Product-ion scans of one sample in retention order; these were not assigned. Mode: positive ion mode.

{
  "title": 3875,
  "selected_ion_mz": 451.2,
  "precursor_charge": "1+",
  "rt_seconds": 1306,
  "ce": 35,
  "peaks": [[442.6, 999], [433.3, 975], [289.2, 743], [435.1, 570], [211.9, 413], [362.4, 337], [407.0, 330], [149.2, 301], [285.0, 286], [371.5, 279]]
}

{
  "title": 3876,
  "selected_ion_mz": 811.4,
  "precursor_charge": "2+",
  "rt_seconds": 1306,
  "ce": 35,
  "peaks": [[736.6, 999], [680.5, 458], [679.7, 291], [1165.5, 199], [737.4, 193], [788.3, 177], [1164.4, 175], [722.7, 161], [666.5, 154], [665.8, 127]]
}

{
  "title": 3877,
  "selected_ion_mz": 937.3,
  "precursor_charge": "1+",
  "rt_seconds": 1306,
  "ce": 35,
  "peaks": [[831.1, 999], [857.0, 308], [829.0, 297], [761.2, 292], [908.6, 278], [873.4, 271], [554.3, 267], [385.1, 198], [870.0, 174], [454.3, 150]]
}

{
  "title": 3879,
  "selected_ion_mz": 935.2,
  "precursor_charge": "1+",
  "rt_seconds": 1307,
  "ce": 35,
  "peaks": [[902.2, 999], [915.8, 735], [863.7, 655], [849.6, 613], [861.9, 488], [880.1, 471], [588.2, 329], [758.4, 321], [753.2, 300], [788.5, 293]]
}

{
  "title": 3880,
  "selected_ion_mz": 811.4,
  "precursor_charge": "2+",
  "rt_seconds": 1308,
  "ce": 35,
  "peaks": [[736.5, 999], [680.0, 666], [1164.5, 207], [1165.4, 154], [737.4, 153], [788.1, 149], [723.0, 147], [680.9, 120], [665.8, 120], [666.4, 112]]
}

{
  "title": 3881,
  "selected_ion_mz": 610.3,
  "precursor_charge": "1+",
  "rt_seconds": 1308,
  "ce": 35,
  "peaks": [[448.2, 999], [397.2, 997], [577.2, 239], [398.2, 231], [449.2, 201], [195.1, 164], [436.1, 136], [365.2, 130], [368.2, 109], [236.1, 102]]
}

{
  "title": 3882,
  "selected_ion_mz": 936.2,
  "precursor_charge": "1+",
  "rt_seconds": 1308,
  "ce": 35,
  "peaks": [[891.6, 999], [693.3, 847], [847.1, 832], [910.6, 831], [641.1, 825], [762.9, 819], [719.6, 665], [592.4, 656], [371.0, 616], [616.2, 486]]
}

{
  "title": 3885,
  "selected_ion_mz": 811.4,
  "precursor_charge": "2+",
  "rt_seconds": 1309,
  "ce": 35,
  "peaks": [[737.0, 999], [680.1, 829], [736.2, 549], [722.6, 231], [1164.4, 231], [1165.5, 219], [788.1, 210], [680.9, 191], [666.6, 188], [1065.3, 118]]
}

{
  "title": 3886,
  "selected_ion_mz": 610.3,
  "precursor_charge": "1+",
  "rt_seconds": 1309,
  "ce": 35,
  "peaks": [[397.2, 999], [448.2, 989], [577.2, 245], [398.2, 241], [449.2, 224], [195.1, 179], [365.2, 146], [436.1, 135], [368.2, 114], [236.2, 100]]
}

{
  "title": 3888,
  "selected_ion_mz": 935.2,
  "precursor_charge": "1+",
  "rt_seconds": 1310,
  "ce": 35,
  "peaks": [[794.0, 999], [879.6, 603], [759.3, 589], [489.1, 563], [728.2, 531], [557.5, 484], [593.2, 472], [891.4, 408], [916.8, 406], [721.9, 392]]
}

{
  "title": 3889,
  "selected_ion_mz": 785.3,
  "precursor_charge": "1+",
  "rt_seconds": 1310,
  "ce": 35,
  "peaks": [[722.6, 999], [684.6, 455], [746.3, 433], [740.2, 408], [609.3, 398], [636.6, 357], [704.2, 350], [653.2, 315], [419.3, 315], [734.0, 282]]
}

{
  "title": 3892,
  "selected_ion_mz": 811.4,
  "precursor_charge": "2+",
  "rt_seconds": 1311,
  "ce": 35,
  "peaks": [[680.0, 999], [737.0, 946], [736.3, 855], [666.0, 376], [722.5, 288], [1164.5, 286], [788.1, 255], [1165.5, 240], [680.9, 206], [1221.5, 148]]
}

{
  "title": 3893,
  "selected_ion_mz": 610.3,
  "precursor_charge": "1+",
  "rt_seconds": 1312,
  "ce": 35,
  "peaks": [[448.1, 999], [397.2, 981], [398.3, 267], [449.3, 240], [577.2, 229], [195.1, 170], [365.2, 136], [368.3, 108], [436.2, 107], [578.2, 95]]
}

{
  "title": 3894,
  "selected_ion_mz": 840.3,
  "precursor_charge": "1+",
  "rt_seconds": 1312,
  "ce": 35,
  "peaks": [[522.1, 999], [592.0, 984], [677.1, 562], [807.1, 440], [520.2, 390], [684.1, 326], [652.2, 289], [523.1, 220], [344.2, 201], [645.2, 161]]
}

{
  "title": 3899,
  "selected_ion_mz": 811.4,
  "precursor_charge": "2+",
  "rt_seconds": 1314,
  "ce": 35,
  "peaks": [[737.0, 999], [680.4, 646], [736.2, 504], [679.8, 415], [788.2, 240], [1165.5, 224], [1164.5, 224], [722.8, 220], [665.8, 205], [666.6, 176]]
}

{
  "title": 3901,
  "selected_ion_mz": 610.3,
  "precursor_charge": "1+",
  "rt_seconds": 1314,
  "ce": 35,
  "peaks": [[448.2, 999], [397.2, 953], [398.2, 285], [577.2, 254], [449.2, 253], [365.2, 157], [195.1, 155], [368.1, 135], [436.1, 129], [578.3, 115]]
}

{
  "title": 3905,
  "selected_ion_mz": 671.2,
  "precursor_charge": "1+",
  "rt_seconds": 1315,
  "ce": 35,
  "peaks": [[347.1, 999], [332.2, 53], [508.9, 45], [389.0, 16], [491.1, 10]]
}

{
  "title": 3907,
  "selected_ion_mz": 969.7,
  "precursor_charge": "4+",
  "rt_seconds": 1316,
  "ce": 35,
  "peaks": [[940.4, 999], [951.7, 957], [1243.7, 786], [908.2, 724], [949.6, 653], [932.4, 591], [927.6, 551], [1247.7, 549], [937.2, 533], [1172.3, 518]]
}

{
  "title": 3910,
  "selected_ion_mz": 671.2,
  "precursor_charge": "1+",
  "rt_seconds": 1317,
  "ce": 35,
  "peaks": [[347.1, 999], [332.1, 52], [508.9, 48], [491.1, 17], [389.1, 11]]
}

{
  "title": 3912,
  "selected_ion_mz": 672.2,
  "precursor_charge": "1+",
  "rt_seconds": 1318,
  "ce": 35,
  "peaks": [[347.1, 999], [509.0, 56], [332.1, 45], [491.2, 14], [389.1, 13]]
}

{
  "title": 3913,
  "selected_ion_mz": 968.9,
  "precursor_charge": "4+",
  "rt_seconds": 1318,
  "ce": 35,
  "peaks": [[1254.0, 999], [949.1, 772], [1242.7, 769], [1248.0, 686], [1243.6, 522], [1189.2, 520], [928.4, 493], [1231.7, 490], [932.4, 487], [1260.0, 461]]
}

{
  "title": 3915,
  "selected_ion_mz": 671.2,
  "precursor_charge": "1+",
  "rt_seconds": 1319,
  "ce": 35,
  "peaks": [[347.1, 999], [332.2, 62], [509.0, 42], [389.1, 13], [491.2, 12]]
}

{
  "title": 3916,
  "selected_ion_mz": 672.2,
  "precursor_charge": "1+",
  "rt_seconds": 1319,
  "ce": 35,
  "peaks": [[347.1, 999], [509.0, 70], [332.2, 51], [491.1, 20], [389.2, 18]]
}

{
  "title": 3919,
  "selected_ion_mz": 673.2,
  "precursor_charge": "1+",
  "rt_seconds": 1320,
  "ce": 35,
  "peaks": [[347.1, 999], [349.2, 880], [348.1, 768], [511.2, 108], [497.2, 103], [333.2, 101], [334.1, 68], [332.0, 50], [493.2, 44], [389.1, 44]]
}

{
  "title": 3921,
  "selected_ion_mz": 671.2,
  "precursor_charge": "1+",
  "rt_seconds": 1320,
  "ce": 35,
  "peaks": [[347.1, 999], [332.1, 64], [509.0, 37], [389.1, 13], [491.1, 13]]
}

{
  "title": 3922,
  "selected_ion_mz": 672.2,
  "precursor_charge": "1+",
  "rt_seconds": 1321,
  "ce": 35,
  "peaks": [[347.1, 999], [508.9, 58], [332.1, 50], [389.2, 15], [491.1, 15]]
}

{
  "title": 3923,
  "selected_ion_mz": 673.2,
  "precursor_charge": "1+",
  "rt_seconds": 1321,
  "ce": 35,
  "peaks": [[349.2, 999], [347.1, 932], [348.1, 707], [511.0, 74], [497.3, 60], [334.3, 53], [493.3, 45], [332.1, 44], [333.2, 39], [510.0, 31]]
}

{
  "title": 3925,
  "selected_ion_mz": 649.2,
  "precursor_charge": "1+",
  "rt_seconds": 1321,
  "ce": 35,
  "peaks": [[383.2, 999], [599.2, 795], [631.3, 517], [632.2, 385], [339.4, 359], [558.5, 260], [472.4, 258], [437.2, 206]]
}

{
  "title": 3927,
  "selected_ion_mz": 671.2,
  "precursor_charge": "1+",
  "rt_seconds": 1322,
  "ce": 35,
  "peaks": [[347.1, 999], [332.1, 65], [509.0, 39], [491.2, 11], [389.2, 11], [508.4, 10]]
}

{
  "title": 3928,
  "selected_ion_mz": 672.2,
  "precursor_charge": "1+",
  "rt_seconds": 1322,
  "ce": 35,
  "peaks": [[347.1, 999], [508.9, 62], [332.1, 41], [495.1, 23], [491.2, 18], [389.1, 15]]
}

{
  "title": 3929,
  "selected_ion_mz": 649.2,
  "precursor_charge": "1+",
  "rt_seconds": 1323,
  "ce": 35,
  "peaks": [[618.5, 999], [401.2, 892], [367.2, 693], [225.3, 625], [478.3, 546], [637.3, 384]]
}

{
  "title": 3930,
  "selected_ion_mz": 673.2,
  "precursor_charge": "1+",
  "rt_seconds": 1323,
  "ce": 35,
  "peaks": [[349.1, 999], [347.1, 811], [348.1, 790], [497.1, 91], [511.0, 85], [334.2, 70], [332.1, 68], [496.2, 64], [493.2, 53], [510.3, 40]]
}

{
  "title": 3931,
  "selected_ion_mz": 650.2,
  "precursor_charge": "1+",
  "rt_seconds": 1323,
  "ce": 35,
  "peaks": [[596.4, 999], [457.3, 502], [622.3, 387], [578.3, 356], [632.3, 263], [489.2, 245], [430.3, 130]]
}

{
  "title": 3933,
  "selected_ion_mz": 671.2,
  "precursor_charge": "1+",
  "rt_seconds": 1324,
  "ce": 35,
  "peaks": [[347.1, 999], [332.1, 65], [508.9, 45], [495.2, 29], [389.2, 14], [491.1, 12]]
}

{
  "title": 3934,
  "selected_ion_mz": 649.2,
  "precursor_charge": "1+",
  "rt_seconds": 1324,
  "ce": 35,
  "peaks": [[554.6, 999], [461.4, 667], [207.4, 584], [492.5, 417], [442.8, 390], [388.9, 364], [632.2, 310], [469.5, 251]]
}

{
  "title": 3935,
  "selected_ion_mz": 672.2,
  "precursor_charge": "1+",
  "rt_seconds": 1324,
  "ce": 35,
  "peaks": [[348.0, 999], [347.1, 858], [496.2, 375], [495.1, 326], [332.0, 62], [510.0, 61], [452.2, 58], [333.0, 53], [451.1, 42], [492.0, 33]]
}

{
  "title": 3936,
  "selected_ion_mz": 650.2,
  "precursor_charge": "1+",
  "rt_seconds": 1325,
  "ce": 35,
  "peaks": [[632.2, 999], [430.3, 897], [463.1, 437], [606.1, 350], [224.6, 180], [545.0, 173], [474.1, 160], [419.8, 152], [489.1, 142], [536.2, 130]]
}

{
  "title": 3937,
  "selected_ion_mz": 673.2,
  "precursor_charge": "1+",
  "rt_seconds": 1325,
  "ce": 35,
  "peaks": [[349.1, 999], [347.0, 815], [348.1, 585], [496.2, 238], [495.2, 155], [497.2, 155], [332.3, 67], [650.6, 67], [451.5, 62], [511.1, 54]]
}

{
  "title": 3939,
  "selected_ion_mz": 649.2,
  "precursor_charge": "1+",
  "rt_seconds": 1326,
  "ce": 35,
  "peaks": [[631.0, 999], [415.9, 212], [477.8, 163], [605.0, 132], [549.1, 114], [406.8, 107], [283.0, 100], [221.0, 73]]
}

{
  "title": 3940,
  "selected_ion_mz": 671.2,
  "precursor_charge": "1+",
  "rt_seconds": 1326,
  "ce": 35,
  "peaks": [[347.1, 999], [495.2, 85], [508.8, 52], [332.0, 43], [451.2, 16], [491.2, 15], [389.2, 15]]
}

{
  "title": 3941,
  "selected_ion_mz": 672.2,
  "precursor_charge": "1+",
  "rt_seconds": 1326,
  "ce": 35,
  "peaks": [[496.3, 999], [348.2, 661], [347.1, 465], [495.2, 170], [451.2, 106], [452.3, 91], [628.1, 48], [639.9, 39], [509.5, 31], [510.4, 30]]
}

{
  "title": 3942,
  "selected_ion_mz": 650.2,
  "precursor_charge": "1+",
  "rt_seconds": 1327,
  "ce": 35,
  "peaks": [[474.2, 999], [566.1, 431], [413.2, 413], [618.4, 365], [606.3, 341], [379.2, 257], [439.2, 238], [325.4, 238], [595.8, 222], [571.1, 214]]
}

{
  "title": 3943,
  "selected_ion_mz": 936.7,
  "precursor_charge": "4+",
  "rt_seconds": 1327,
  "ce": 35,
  "peaks": [[1200.3, 999], [908.4, 823], [1211.1, 785], [1211.8, 730], [1216.3, 637], [1173.1, 594], [899.8, 572], [904.5, 566], [1194.5, 509], [1168.1, 504]]
}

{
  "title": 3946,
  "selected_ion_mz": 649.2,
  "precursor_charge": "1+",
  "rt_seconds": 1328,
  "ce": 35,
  "peaks": [[257.3, 999], [435.4, 688], [501.0, 653], [563.4, 606], [446.3, 517], [592.6, 474], [589.2, 437], [617.0, 429], [429.4, 387], [367.3, 366]]
}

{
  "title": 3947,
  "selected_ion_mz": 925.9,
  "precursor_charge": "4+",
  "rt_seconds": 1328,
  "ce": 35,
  "peaks": [[1197.0, 999], [1185.9, 742], [897.9, 591], [893.5, 379], [1185.0, 361], [839.5, 342], [1202.2, 339], [1120.9, 332], [1138.6, 332], [1131.3, 304]]
}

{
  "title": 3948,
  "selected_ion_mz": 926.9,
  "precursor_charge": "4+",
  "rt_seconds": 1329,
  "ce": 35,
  "peaks": [[1185.9, 999], [1196.8, 931], [894.2, 578], [898.1, 578], [891.2, 476], [1191.8, 474], [889.8, 463], [1197.5, 364], [1164.4, 361], [1171.5, 352]]
}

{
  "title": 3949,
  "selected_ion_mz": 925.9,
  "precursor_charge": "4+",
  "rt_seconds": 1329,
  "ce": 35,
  "peaks": [[1196.7, 999], [1185.8, 367], [1191.1, 320], [1147.6, 308], [1115.5, 245], [891.3, 206], [1153.6, 196], [890.5, 188], [1186.7, 187], [1173.8, 184]]
}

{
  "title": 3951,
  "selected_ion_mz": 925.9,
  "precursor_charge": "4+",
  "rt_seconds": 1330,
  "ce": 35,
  "peaks": [[898.0, 999], [1196.4, 941], [1197.3, 912], [1121.3, 777], [1202.2, 767], [885.6, 761], [889.9, 710], [1185.8, 589], [837.4, 574], [1185.1, 558]]
}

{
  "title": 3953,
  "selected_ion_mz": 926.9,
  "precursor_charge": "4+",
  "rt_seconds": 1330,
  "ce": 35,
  "peaks": [[1196.8, 999], [1185.8, 913], [889.5, 584], [898.4, 403], [901.3, 386], [1166.9, 370], [893.0, 367], [1197.8, 343], [1191.8, 336], [897.5, 308]]
}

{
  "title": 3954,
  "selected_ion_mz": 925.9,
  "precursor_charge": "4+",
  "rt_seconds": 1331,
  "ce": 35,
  "peaks": [[1196.8, 999], [897.6, 543], [1185.7, 485], [1147.5, 260], [901.1, 224], [908.4, 198], [1118.7, 193], [1137.5, 190], [1164.4, 186], [839.5, 180]]
}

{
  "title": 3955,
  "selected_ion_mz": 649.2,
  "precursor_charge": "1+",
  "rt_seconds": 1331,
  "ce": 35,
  "peaks": [[597.8, 999], [536.1, 887], [413.4, 623], [487.5, 557], [339.0, 524], [469.2, 427], [464.2, 394], [617.2, 361], [232.9, 345], [337.3, 282]]
}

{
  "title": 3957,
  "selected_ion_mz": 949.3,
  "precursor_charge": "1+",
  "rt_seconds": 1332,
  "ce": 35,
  "peaks": [[347.3, 999], [389.1, 978], [479.1, 938], [919.9, 351], [827.9, 322], [359.2, 314], [806.2, 275], [739.2, 248], [914.1, 236], [918.8, 231]]
}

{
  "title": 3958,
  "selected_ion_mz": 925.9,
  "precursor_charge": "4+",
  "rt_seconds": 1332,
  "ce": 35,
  "peaks": [[1197.2, 999], [897.8, 938], [893.6, 645], [1186.2, 460], [1147.7, 401], [890.0, 367], [891.3, 365], [892.7, 347], [889.2, 339], [1118.1, 339]]
}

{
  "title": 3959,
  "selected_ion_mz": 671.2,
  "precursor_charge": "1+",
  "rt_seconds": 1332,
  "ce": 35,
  "peaks": [[347.1, 999], [495.2, 170], [509.0, 49], [332.1, 31], [656.1, 25], [333.1, 23], [451.0, 18], [247.1, 15], [491.2, 14], [653.4, 11]]
}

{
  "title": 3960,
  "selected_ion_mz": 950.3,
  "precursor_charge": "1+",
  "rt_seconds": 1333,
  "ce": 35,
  "peaks": [[918.3, 999], [479.1, 814], [750.3, 802], [917.3, 638], [389.0, 468], [616.0, 416], [348.3, 365], [742.3, 364], [359.3, 357], [905.9, 348]]
}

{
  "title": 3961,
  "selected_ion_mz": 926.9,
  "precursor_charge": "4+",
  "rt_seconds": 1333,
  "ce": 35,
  "peaks": [[1196.8, 999], [893.9, 663], [1197.8, 663], [1185.5, 621], [1202.4, 541], [889.8, 519], [898.0, 411], [890.7, 390], [1153.6, 388], [1190.7, 380]]
}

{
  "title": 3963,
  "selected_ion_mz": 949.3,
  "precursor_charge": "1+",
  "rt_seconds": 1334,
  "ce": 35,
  "peaks": [[479.2, 999], [389.0, 884], [309.1, 466], [347.1, 417], [359.2, 394], [877.5, 249], [816.7, 169], [332.2, 128], [937.1, 101], [655.5, 84]]
}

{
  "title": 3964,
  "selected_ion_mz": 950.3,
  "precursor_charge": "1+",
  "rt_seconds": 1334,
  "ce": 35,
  "peaks": [[480.3, 999], [914.1, 789], [491.0, 612], [389.0, 539], [738.6, 502], [909.8, 461], [479.2, 427], [348.2, 394], [328.0, 341], [360.2, 298]]
}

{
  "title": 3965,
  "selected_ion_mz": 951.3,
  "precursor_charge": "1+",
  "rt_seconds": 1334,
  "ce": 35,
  "peaks": [[917.5, 999], [480.3, 610], [457.0, 608], [391.1, 601], [738.0, 580], [663.6, 547], [932.6, 505], [481.2, 481], [865.4, 465], [332.1, 442]]
}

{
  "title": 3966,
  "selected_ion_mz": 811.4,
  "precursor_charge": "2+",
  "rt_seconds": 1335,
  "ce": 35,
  "peaks": [[736.5, 999], [680.1, 686], [666.1, 261], [1164.4, 207], [722.6, 182], [737.4, 172], [1165.5, 141], [1221.5, 114], [681.0, 112], [788.5, 105]]
}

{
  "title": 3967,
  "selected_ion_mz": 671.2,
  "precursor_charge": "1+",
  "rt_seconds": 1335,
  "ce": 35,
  "peaks": [[347.1, 999], [495.2, 251], [451.1, 104], [494.6, 103], [333.1, 62], [595.0, 48], [332.2, 41], [509.0, 38], [653.2, 25], [627.1, 23]]
}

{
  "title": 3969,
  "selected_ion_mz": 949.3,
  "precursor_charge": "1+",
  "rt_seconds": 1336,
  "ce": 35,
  "peaks": [[479.1, 999], [389.1, 944], [347.2, 706], [309.1, 322], [359.0, 256], [345.1, 227], [928.7, 214], [909.8, 186], [810.7, 177], [831.9, 158]]
}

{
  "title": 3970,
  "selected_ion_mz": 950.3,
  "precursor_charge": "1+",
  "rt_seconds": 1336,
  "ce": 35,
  "peaks": [[823.4, 999], [480.3, 938], [478.9, 915], [869.2, 792], [818.1, 656], [669.9, 519], [657.3, 500], [931.1, 500], [773.6, 440], [787.1, 402]]
}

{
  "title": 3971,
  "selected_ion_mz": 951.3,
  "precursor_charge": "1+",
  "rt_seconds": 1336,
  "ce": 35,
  "peaks": [[935.2, 999], [911.3, 925], [664.1, 827], [560.3, 804], [479.4, 717], [936.0, 677], [799.7, 646], [865.9, 549], [881.7, 548], [703.3, 537]]
}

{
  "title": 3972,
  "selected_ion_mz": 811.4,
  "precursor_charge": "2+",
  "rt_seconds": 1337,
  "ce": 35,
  "peaks": [[736.6, 999], [680.5, 437], [679.8, 381], [666.0, 219], [1164.5, 182], [722.6, 162], [788.0, 160], [1165.5, 139], [737.4, 135], [1065.5, 100]]
}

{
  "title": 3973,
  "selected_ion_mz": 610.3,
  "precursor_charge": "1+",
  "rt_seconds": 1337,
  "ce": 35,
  "peaks": [[448.1, 999], [397.2, 921], [398.2, 259], [449.2, 240], [577.2, 207], [195.2, 177], [365.2, 138], [436.1, 134], [236.2, 94], [578.3, 92]]
}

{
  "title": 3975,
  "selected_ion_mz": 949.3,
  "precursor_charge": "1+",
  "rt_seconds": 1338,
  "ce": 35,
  "peaks": [[347.3, 999], [479.1, 875], [389.1, 406], [930.4, 396], [332.2, 389], [722.3, 379], [905.0, 374], [641.0, 368], [916.9, 356], [611.0, 307]]
}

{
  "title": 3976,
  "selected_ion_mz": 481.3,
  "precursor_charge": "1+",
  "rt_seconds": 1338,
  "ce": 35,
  "peaks": [[445.2, 999], [371.2, 740], [463.2, 305], [303.2, 128], [427.3, 85], [409.1, 11]]
}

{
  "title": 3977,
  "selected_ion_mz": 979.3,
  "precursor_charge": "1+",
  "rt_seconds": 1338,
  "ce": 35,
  "peaks": [[347.1, 999], [389.2, 930], [479.1, 697], [339.1, 257], [359.2, 250], [332.3, 193], [641.1, 164], [685.7, 134], [816.2, 134], [950.5, 122]]
}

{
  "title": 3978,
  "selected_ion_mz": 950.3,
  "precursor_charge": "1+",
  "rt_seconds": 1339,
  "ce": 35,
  "peaks": [[881.3, 999], [739.2, 825], [479.1, 579], [405.3, 526], [914.0, 496], [672.1, 495], [722.5, 424], [360.2, 398], [749.5, 391], [608.2, 368]]
}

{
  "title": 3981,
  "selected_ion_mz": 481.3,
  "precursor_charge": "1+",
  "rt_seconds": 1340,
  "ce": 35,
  "peaks": [[445.2, 999], [371.2, 830], [463.2, 295], [427.2, 130], [303.2, 125], [347.1, 13], [409.4, 10]]
}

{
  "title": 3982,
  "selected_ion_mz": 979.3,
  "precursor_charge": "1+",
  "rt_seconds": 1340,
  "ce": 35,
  "peaks": [[389.1, 999], [347.1, 741], [479.2, 712], [339.1, 376], [344.8, 244], [925.2, 176], [917.8, 124], [332.1, 117], [523.1, 117], [315.2, 113]]
}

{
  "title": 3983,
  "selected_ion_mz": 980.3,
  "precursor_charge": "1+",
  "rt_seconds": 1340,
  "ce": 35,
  "peaks": [[389.1, 999], [509.1, 720], [740.6, 658], [347.3, 584], [390.2, 537], [479.9, 515], [359.3, 409], [360.1, 408], [936.2, 355], [353.1, 304]]
}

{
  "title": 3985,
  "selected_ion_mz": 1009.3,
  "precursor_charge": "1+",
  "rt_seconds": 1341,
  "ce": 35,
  "peaks": [[347.2, 999], [413.1, 394], [807.3, 362], [813.9, 267], [847.6, 238], [392.9, 222], [901.1, 217], [610.1, 203], [315.9, 197], [687.4, 142]]
}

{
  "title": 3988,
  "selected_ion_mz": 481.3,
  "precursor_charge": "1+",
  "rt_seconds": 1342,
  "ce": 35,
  "peaks": [[445.3, 999], [371.3, 750], [463.2, 305], [303.2, 159], [427.3, 147]]
}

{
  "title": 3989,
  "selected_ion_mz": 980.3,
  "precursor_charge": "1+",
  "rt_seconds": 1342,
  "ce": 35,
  "peaks": [[347.2, 999], [870.4, 707], [480.2, 643], [943.6, 530], [389.2, 451], [962.9, 418], [964.5, 371], [760.2, 346], [339.2, 330], [800.2, 294]]
}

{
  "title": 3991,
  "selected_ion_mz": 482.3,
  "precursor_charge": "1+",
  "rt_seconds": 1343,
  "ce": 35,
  "peaks": [[445.2, 999], [371.2, 933], [463.3, 405], [446.1, 401], [372.2, 189], [464.2, 185], [303.3, 176], [427.1, 167], [428.2, 121], [304.3, 62]]
}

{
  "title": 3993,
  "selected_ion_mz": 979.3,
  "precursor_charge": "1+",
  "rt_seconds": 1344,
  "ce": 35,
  "peaks": [[347.1, 999], [479.2, 624], [339.1, 466], [389.3, 372], [772.5, 264], [916.7, 229], [346.2, 228], [653.0, 224], [950.3, 222], [510.7, 219]]
}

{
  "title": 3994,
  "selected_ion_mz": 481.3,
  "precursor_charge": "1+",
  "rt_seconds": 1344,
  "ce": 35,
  "peaks": [[445.1, 999], [371.3, 787], [463.2, 284], [427.2, 161], [303.3, 156]]
}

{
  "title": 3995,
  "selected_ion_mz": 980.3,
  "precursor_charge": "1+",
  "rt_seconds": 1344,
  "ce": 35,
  "peaks": [[347.1, 999], [479.0, 236], [670.3, 211], [946.1, 210], [332.3, 205], [348.1, 177], [765.2, 177], [468.2, 177], [480.1, 174], [790.1, 164]]
}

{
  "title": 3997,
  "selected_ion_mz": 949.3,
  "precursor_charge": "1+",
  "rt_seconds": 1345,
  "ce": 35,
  "peaks": [[479.2, 999], [389.1, 711], [347.3, 551], [866.7, 516], [641.2, 331], [501.6, 306], [817.0, 235], [486.1, 219], [308.9, 213], [899.1, 208]]
}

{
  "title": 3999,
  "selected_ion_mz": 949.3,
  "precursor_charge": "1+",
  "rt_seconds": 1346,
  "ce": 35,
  "peaks": [[479.1, 999], [388.9, 682], [933.4, 661], [852.8, 623], [890.0, 613], [347.0, 546], [651.9, 371], [866.5, 316], [359.1, 291], [786.0, 274]]
}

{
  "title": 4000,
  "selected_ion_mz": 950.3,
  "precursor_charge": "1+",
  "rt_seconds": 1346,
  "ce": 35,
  "peaks": [[389.2, 999], [918.5, 935], [309.0, 617], [914.4, 598], [480.2, 540], [390.3, 514], [640.6, 432], [642.0, 378], [478.9, 351], [932.2, 303]]
}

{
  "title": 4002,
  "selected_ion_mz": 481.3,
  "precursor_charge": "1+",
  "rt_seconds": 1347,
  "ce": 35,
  "peaks": [[445.2, 999], [371.3, 677], [463.3, 370], [427.4, 117], [303.2, 101], [462.6, 54], [319.2, 44], [465.6, 35], [302.3, 28], [388.3, 18]]
}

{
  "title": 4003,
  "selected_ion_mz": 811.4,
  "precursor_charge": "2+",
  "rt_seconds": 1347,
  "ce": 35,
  "peaks": [[736.6, 999], [680.4, 451], [679.8, 325], [666.1, 197], [1164.5, 197], [722.6, 194], [737.4, 152], [1165.5, 144], [788.5, 111], [787.8, 95]]
}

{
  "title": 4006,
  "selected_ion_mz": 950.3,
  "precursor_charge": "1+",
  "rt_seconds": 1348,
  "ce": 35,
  "peaks": [[347.0, 999], [389.2, 683], [309.1, 426], [479.1, 369], [332.1, 139], [441.0, 132], [359.1, 103], [480.2, 86], [509.0, 85], [816.7, 84]]
}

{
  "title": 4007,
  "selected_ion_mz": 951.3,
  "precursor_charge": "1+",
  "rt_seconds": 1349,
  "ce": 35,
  "peaks": [[594.8, 999], [869.5, 955], [701.8, 832], [795.1, 683], [798.3, 677], [554.3, 664], [916.9, 660], [767.7, 635], [630.1, 561], [881.1, 525]]
}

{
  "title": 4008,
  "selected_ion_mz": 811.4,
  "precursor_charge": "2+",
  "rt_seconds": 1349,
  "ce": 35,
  "peaks": [[736.6, 999], [680.1, 720], [737.4, 237], [722.8, 230], [666.1, 205], [1165.5, 197], [1164.4, 192], [788.1, 137], [680.9, 127], [1221.5, 109]]
}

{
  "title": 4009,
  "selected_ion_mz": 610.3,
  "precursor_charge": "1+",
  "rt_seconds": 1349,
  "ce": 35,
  "peaks": [[448.2, 999], [397.3, 975], [398.2, 259], [449.2, 230], [577.2, 229], [195.2, 164], [365.2, 141], [368.2, 131], [436.1, 126], [236.2, 87]]
}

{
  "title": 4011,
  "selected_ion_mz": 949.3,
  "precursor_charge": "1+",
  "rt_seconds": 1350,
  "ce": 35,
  "peaks": [[389.1, 999], [932.8, 586], [856.7, 533], [757.4, 440], [479.1, 389], [872.1, 335], [788.4, 325], [848.5, 322], [802.7, 321], [897.7, 321]]
}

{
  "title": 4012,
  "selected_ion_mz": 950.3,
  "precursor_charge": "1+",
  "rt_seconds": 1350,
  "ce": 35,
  "peaks": [[389.2, 999], [309.1, 662], [910.3, 553], [841.3, 425], [823.6, 381], [347.2, 345], [479.1, 259], [348.1, 222], [721.4, 213], [873.2, 201]]
}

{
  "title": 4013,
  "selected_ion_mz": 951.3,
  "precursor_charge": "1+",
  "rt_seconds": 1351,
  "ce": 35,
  "peaks": [[918.1, 999], [932.2, 750], [820.8, 607], [838.8, 518], [893.1, 417], [901.9, 395], [905.0, 337], [805.3, 302], [909.2, 286], [928.4, 270]]
}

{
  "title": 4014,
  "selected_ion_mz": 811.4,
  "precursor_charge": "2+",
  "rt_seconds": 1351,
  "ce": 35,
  "peaks": [[736.6, 999], [680.4, 478], [679.7, 290], [737.4, 205], [1165.4, 198], [1164.4, 195], [666.4, 181], [722.6, 161], [788.2, 155], [1222.5, 107]]
}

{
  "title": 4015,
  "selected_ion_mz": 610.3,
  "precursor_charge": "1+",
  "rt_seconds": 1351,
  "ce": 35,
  "peaks": [[397.2, 999], [448.2, 987], [398.2, 234], [577.2, 226], [449.1, 219], [195.2, 181], [365.3, 157], [436.1, 130], [368.2, 122], [236.1, 102]]
}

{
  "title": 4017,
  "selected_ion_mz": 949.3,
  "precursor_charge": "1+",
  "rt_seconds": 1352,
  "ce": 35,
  "peaks": [[908.8, 999], [479.2, 973], [915.3, 616], [930.9, 563], [885.3, 554], [389.2, 451], [332.1, 403], [346.9, 382], [641.0, 366], [650.2, 335]]
}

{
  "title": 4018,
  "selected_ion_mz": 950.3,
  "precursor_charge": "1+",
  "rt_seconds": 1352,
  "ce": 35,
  "peaks": [[903.1, 999], [906.5, 972], [899.5, 614], [389.0, 500], [555.5, 490], [931.7, 475], [797.7, 425], [866.4, 425], [926.5, 422], [851.7, 400]]
}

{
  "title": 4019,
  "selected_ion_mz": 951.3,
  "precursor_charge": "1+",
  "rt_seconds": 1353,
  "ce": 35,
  "peaks": [[903.7, 999], [918.9, 964], [899.5, 897], [892.7, 872], [917.6, 803], [928.5, 764], [880.8, 759], [933.6, 753], [855.5, 746], [754.1, 687]]
}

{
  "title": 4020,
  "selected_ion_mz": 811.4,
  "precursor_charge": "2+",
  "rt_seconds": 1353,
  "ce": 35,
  "peaks": [[736.6, 999], [680.5, 385], [679.8, 375], [666.1, 249], [722.6, 215], [1164.4, 181], [737.4, 168], [1165.5, 156], [1221.5, 98], [793.1, 94]]
}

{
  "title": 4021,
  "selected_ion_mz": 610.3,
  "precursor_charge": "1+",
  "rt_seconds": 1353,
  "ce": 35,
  "peaks": [[397.2, 999], [448.2, 913], [398.2, 275], [449.2, 249], [577.2, 205], [195.1, 185], [436.0, 161], [365.2, 135], [368.1, 103], [578.3, 77]]
}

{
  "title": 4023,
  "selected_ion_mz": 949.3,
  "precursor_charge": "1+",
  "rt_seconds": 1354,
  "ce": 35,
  "peaks": [[916.1, 999], [347.2, 919], [890.6, 842], [825.6, 795], [844.6, 621], [722.7, 545], [915.0, 521], [479.1, 464], [903.8, 436], [769.4, 420]]
}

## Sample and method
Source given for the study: Spinacia oleracea
MS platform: LTQ-FT (Thermo Fisher Scientific)
Sample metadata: tissue: leaf; cultivar: Kurohaminstarland; treatment: normal film; organism: Spinacia oleracea
